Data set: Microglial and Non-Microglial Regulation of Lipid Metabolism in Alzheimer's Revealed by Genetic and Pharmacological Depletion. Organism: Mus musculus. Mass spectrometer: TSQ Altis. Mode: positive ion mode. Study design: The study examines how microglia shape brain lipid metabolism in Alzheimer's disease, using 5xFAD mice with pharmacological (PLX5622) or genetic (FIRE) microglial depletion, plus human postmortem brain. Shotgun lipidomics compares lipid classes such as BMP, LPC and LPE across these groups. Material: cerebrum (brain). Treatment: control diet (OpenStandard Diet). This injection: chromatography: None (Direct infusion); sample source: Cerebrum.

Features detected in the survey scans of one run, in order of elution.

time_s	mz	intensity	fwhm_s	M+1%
571	434.2	7.4e4	42	-
573	478.2	1.0e5	36	-
573	523.2	1.0e5	167	-
573	562.3	8.8e4	40	-
573	520.3	8.3e4	18	-
573	584.8	8.0e4	10	-
573	941.6	7.7e4	10	-
574	900.5	1.1e5	168	-
574	880.6	9.6e4	152	73
574	716.2	9.3e4	16	-
574	873.9	8.0e4	9	-
574	954.8	7.4e4	12	-
574	490.2	7.4e4	57	-
575	438.2	1.9e5	60	-
575	435.2	1.9e5	60	-
575	466.2	1.8e5	60	-
575	511.2	1.1e5	43	-
575	388.2	1.1e5	60	-
575	582.2	6.9e4	13	-
577	444.3	1.6e5	60	-
577	713.4	1.4e5	53	-
577	497.0	1.0e5	13	-
577	392.2	1.0e5	60	-
577	356.2	9.3e4	60	-
577	895.6	9.0e4	44	-
577	976.6	9.0e4	151	-
577	984.7	8.6e4	12	-
577	494.3	8.3e4	35	-
577	905.6	8.0e4	18	-
577	934.8	7.5e4	13	-
577	613.0	7.4e4	12	-
577	923.5	6.7e4	154	-
577	962.5	6.3e4	10	-
578	428.2	1.9e5	60	-
578	452.2	1.8e5	60	-
578	401.2	1.5e5	60	-
578	631.1	1.5e5	13	-
578	376.2	1.4e5	60	-
578	985.8	9.8e4	7	-
578	851.9	8.5e4	10	-
578	909.5	8.0e4	26	-
578	874.5	8.0e4	29	-
578	607.2	7.9e4	151	-
579	885.7	1.1e5	175	-
579	688.5	1.0e5	35	-
579	907.6	7.6e4	29	-
579	947.1	5.9e4	9	-
580	824.6	1.5e5	42	-
580	368.2	1.3e5	60	-
580	580.3	1.1e5	188	-
580	970.4	8.5e4	16	-
580	618.9	8.0e4	9	-
580	685.4	7.9e4	162	-
580	889.7	7.3e4	20	-
582	448.2	1.8e5	60	-
582	496.3	1.5e5	40	-
582	561.3	1.4e5	195	-
582	678.4	1.1e5	166	-
582	965.6	8.5e4	20	-
582	869.3	8.1e4	39	-
582	390.1	6.3e4	9	-
583	370.2	1.7e5	60	-
583	469.2	1.5e5	55	-
583	591.4	1.3e5	180	-
583	513.2	1.1e5	193	-
583	566.0	1.1e5	17	-
583	715.5	9.2e4	162	-
583	583.4	9.1e4	140	-
583	877.5	8.9e4	25	-
583	987.1	8.4e4	21	-
583	967.1	8.2e4	7	-
583	926.6	7.4e4	167	-
583	960.6	7.1e4	10	-
583	670.3	6.7e4	14	-
583	586.7	6.1e4	7	-
584	718.8	1.1e5	140	-
584	626.4	7.8e4	16	-
584	908.0	7.3e4	13	-
584	609.8	7.2e4	14	-
586	630.4	1.1e5	142	-
586	866.6	1.0e5	168	-
586	456.2	9.8e4	57	-
586	542.3	8.9e4	153	-
586	882.5	8.5e4	25	-
586	917.6	6.9e4	9	-
587	827.5	1.4e5	18	84
587	386.2	1.4e5	60	-
587	654.0	1.3e5	8	-
587	676.4	1.3e5	49	-
587	571.4	1.2e5	182	-
587	690.4	1.1e5	23	-
587	728.5	1.0e5	171	-
587	702.4	9.4e4	25	-
587	514.2	8.9e4	168	-
587	576.7	8.0e4	14	-
587	941.2	7.0e4	138	-
587	971.3	6.8e4	7	-
587	918.3	6.5e4	145	-
588	387.1	1.2e5	60	-
588	511.0	1.2e5	21	-
